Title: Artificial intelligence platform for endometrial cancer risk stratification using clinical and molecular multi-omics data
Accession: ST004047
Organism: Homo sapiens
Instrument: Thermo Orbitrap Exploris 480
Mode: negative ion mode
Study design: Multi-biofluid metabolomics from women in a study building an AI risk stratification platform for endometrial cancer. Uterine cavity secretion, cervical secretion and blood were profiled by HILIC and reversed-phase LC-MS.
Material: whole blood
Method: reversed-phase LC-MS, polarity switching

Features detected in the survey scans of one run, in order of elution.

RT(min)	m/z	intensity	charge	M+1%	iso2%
4.70	112.986	1.3e6	-	-	-
4.70	350.655	6.3e5	2	37	-
4.70	134.047	5.5e5	-	-	-
4.71	142.020	9.9e5	-	-	-
4.71	164.072	7.9e5	1	15	-
4.72	313.080	1.5e6	1	15	-
4.72	253.060	8.9e5	-	-	-
4.72	289.036	8.8e5	1	12	35
4.72	562.288	7.7e5	1	36	-
4.72	187.088	7.3e5	1	15	-
4.72	202.051	6.6e5	-	-	-
4.73	92.928	4.5e6	-	-	-
4.73	96.960	1.8e6	-	-	-
4.74	313.065	2.8e6	1	10	-
4.74	340.000	2.6e6	1	17	-
4.74	335.047	1.5e6	1	11	-
4.74	215.033	1.0e6	-	-	-
4.74	357.029	9.2e5	-	-	-
4.74	123.045	5.9e5	-	-	-
4.75	78.959	1.1e6	-	-	-
4.76	236.093	2.3e6	1	15	-
4.76	96.970	1.6e6	-	-	-
4.76	469.723	6.8e5	2	59	-
4.77	137.024	2.9e6	1	9	-
4.77	459.151	1.1e6	1	22	-
4.77	167.035	9.7e5	1	10	-
4.79	217.108	1.3e6	-	-	-
4.80	343.140	6.7e5	1	19	-
4.81	100.934	2.6e6	-	-	-
4.81	96.960	1.5e6	-	-	-
4.81	274.112	6.4e5	1	12	-
4.82	280.993	4.0e6	1	11	96
4.82	153.056	5.5e5	-	-	-
4.84	245.093	2.2e6	1	14	-
4.86	315.099	8.9e5	1	20	-
4.88	286.070	2.4e6	1	12	-
4.88	226.049	1.2e6	1	17	-
4.88	158.061	8.3e5	1	13	-
4.88	262.025	8.0e5	-	-	-
4.88	289.044	7.8e5	-	-	-
4.88	207.044	6.1e5	-	-	-
4.89	199.098	1.9e6	1	10	-
4.89	376.071	1.2e6	-	-	-
4.89	103.040	1.1e6	-	-	-
4.89	186.056	7.6e5	-	-	-
4.89	119.050	6.0e5	-	-	-
4.90	173.082	6.4e6	1	9	-
4.90	165.056	5.0e6	1	10	-
4.90	174.092	2.5e6	1	10	-
4.90	146.061	1.4e6	-	-	-
4.90	121.066	1.3e6	-	-	-
4.90	195.064	1.3e6	-	-	-
4.90	382.089	9.3e5	1	21	-
4.90	187.038	9.2e5	-	-	-
4.90	172.077	9.2e5	-	-	-
4.90	459.153	9.1e5	1	30	-
4.91	313.065	5.4e6	-	-	-
4.91	112.986	4.4e6	-	-	-
4.91	96.960	3.9e6	-	-	-
4.91	96.970	3.3e6	-	-	-
4.91	347.003	3.1e6	-	-	-
4.91	215.033	2.9e6	-	-	-
4.91	174.002	2.8e6	-	-	-
4.91	276.041	2.4e6	1	15	28
4.91	78.959	2.2e6	-	-	-
4.91	201.038	2.0e6	-	-	-
4.91	126.905	2.0e6	-	-	-
4.91	132.030	2.0e6	-	-	-
4.91	146.983	1.5e6	-	-	-
4.91	171.027	1.4e6	-	-	-
4.91	83.025	1.3e6	-	-	-
4.91	348.999	1.2e6	-	-	-
4.91	401.953	1.2e6	-	-	-
4.91	241.999	1.2e6	-	-	-
4.91	345.231	1.2e6	-	-	-
4.91	87.009	1.0e6	-	-	-
4.91	134.047	9.5e5	-	-	-
4.91	96.922	8.8e5	-	-	-
4.91	124.007	7.4e5	-	-	-
4.91	99.926	7.2e5	-	-	-
4.91	227.960	6.6e5	-	-	-
4.91	344.017	6.0e5	-	-	-
4.91	403.951	5.5e5	-	-	-
4.92	439.161	1.8e6	1	20	-
4.92	379.161	1.1e6	1	18	-
4.93	115.921	2.7e6	-	-	-
4.93	275.104	8.5e5	-	-	-
4.97	103.040	9.1e5	-	-	-
4.99	203.002	5.7e6	-	-	-
4.99	159.103	3.0e6	1	8	-
4.99	141.092	1.8e6	1	8	-
4.99	241.106	5.7e5	-	-	-
5.00	155.071	1.2e6	-	-	-
5.00	315.099	1.2e6	1	22	-
5.00	136.040	6.3e5	-	-	-
5.01	317.114	2.8e6	1	15	-
5.01	124.007	1.6e6	-	-	-
5.01	273.124	1.3e6	1	18	-
5.01	83.025	1.1e6	-	-	-
5.01	167.108	1.1e6	1	11	-
5.01	321.085	9.0e5	1	20	-
5.01	185.082	6.6e5	-	-	-
5.02	230.997	5.5e6	1	10	4
5.02	526.265	2.5e6	2	70	-
5.03	307.112	2.0e6	1	17	-
5.03	229.135	9.4e5	1	14	-
5.04	599.251	3.5e6	1	39	8
5.04	621.232	8.3e5	1	47	-
5.04	217.108	7.9e5	-	-	-
5.05	92.928	3.6e6	-	-	-
5.05	291.083	3.3e6	-	-	-
5.05	94.925	2.5e6	-	-	-
5.05	340.000	1.4e6	-	-	-
5.05	175.097	6.6e5	-	-	-
5.06	153.019	5.6e6	1	8	-
5.06	157.087	1.1e6	-	-	-
5.06	107.050	7.6e5	-	-	-
5.07	803.394	6.7e5	-	-	-
5.07	291.136	6.5e5	-	-	-
5.07	243.077	5.6e5	-	-	-
5.08	533.164	2.7e6	1	24	-
5.08	555.146	2.2e6	-	-	-
5.08	79.957	1.6e6	-	-	-
5.08	96.970	1.5e6	-	-	-
5.08	381.076	1.3e6	-	-	-
5.08	435.058	9.4e5	-	-	-
5.08	73.029	8.8e5	-	-	-
5.08	337.090	7.4e5	-	-	-
5.08	375.046	6.7e5	-	-	-
5.08	622.071	5.7e5	-	-	-
5.10	359.072	6.1e6	1	18	-
5.10	313.046	2.9e6	-	-	-
5.10	335.028	2.9e6	1	12	29
5.10	233.079	2.4e6	1	10	-
5.10	577.127	2.1e6	1	24	-
5.10	353.055	2.0e6	1	18	-
5.10	441.075	1.9e6	1	15	-
5.10	293.043	1.4e6	-	-	-
5.10	315.042	1.1e6	-	-	-
5.10	337.078	9.6e5	1	23	-
5.10	340.065	9.6e5	-	-	-
5.10	465.084	7.6e5	-	-	-
5.10	362.047	6.8e5	-	-	-
5.10	116.025	5.8e5	-	-	-
5.10	487.065	5.8e5	-	-	-
5.10	351.002	5.5e5	-	-	-
5.11	485.166	5.5e6	1	27	6
5.11	291.083	3.5e6	-	-	-
5.11	101.061	2.9e6	1	7	-
5.11	116.972	2.0e6	-	-	-
5.11	96.960	1.8e6	-	-	-
5.11	340.000	1.5e6	-	-	-
5.11	112.986	1.5e6	-	-	-
5.11	195.066	1.1e6	-	-	-
5.11	313.065	8.9e5	-	-	-
5.11	361.150	8.5e5	-	-	-
5.11	401.953	7.2e5	-	-	-
5.11	335.046	6.2e5	-	-	-
5.11	215.033	6.0e5	-	-	-
5.11	417.119	6.0e5	1	44	-
5.12	115.921	2.5e6	-	-	-
5.12	103.040	1.3e6	-	-	-
5.12	83.025	1.2e6	-	-	-
5.12	507.148	8.4e5	-	-	-
5.12	363.075	6.2e5	-	-	-
5.13	197.082	6.2e6	1	12	-
5.13	219.064	1.2e6	-	-	-
5.13	153.092	6.2e5	-	-	-
5.14	204.066	1.4e6	-	-	-
5.14	693.328	1.2e6	1	35	-
5.15	317.114	3.5e6	1	17	-
5.15	425.145	1.1e6	1	24	-
5.15	543.281	9.6e5	-	-	-
5.15	253.134	9.3e5	-	-	-
5.16	273.124	2.8e6	1	17	-
5.16	321.085	1.2e6	-	-	-
5.16	143.071	7.1e5	-	-	-
5.17	255.114	5.2e6	1	15	-
5.17	200.129	9.8e5	-	-	-
5.17	339.096	7.3e5	-	-	-
5.17	583.255	5.7e5	1	50	-
5.18	271.984	4.2e6	1	8	6
5.18	259.028	1.4e6	-	-	-
5.18	269.010	9.7e5	-	-	-
5.20	107.050	5.7e6	1	8	-
5.20	79.957	2.1e6	-	-	-
5.20	397.003	1.2e6	1	21	-
5.20	244.965	8.7e5	-	-	-
5.21	377.031	5.7e6	1	18	-
5.21	83.014	5.7e6	1	6	-
5.21	359.125	1.4e6	1	27	-
5.21	124.007	1.3e6	-	-	-
5.21	122.033	8.1e5	-	-	-
5.22	123.045	6.0e6	1	7	-
5.22	249.038	5.2e6	1	10	-
5.22	224.993	2.4e6	-	-	-
5.22	325.024	1.2e6	-	-	-
5.22	417.068	1.1e6	-	-	-
5.22	226.990	7.0e5	-	-	-
5.22	235.022	6.1e5	-	-	-
